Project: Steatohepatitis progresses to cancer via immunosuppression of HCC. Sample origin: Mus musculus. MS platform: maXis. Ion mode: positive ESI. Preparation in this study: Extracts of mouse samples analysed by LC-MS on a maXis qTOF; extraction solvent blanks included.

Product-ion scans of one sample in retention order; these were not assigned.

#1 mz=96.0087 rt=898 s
Peak m/z  rel_int
77.998    9
86.006    10
87.003    100
88.006    3
94.063    3
96.008    51

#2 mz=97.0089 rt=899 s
Peak m/z  rel_int
77.998    10
86.005    9
87.003    100
90.947    5
93.019    3
95.011    7
97.010    3

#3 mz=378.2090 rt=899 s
Peak m/z  rel_int
100.968   8
125.971   7
142.941   10
192.993   9
197.032   7
209.951   8
210.049   7
224.054   12
259.832   11
274.886   8
275.083   9
306.964   7
326.775   10
334.157   11
335.166   59
336.175   8
337.183   17
339.229   11
342.412   7
355.195   100
356.197   22
371.837   8

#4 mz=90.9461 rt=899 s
Peak m/z  rel_int
77.997    14
87.003    100
90.947    7

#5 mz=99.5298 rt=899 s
Peak m/z  rel_int
77.998    12
87.003    100
90.947    10
96.009    34

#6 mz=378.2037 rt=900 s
Peak m/z  rel_int
127.991   8
154.980   9
163.010   6
180.991   10
206.930   6
221.142   6
230.152   6
239.849   7
256.866   7
256.998   6
271.895   7
312.108   6
320.860   6
335.172   55
336.171   27
337.186   24
353.190   9
354.198   11
355.194   100
356.199   39
357.157   6
362.782   8

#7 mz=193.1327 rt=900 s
Peak m/z  rel_int
90.946    12
98.950    5
100.968   8
116.962   6
127.866   6
132.957   11
134.973   13
138.973   6
146.970   9
148.974   8
148.992   12
149.012   6
149.964   7
151.976   8
157.028   5
162.975   6
164.984   100
165.994   6
168.927   6
174.982   6
177.988   5
178.119   6
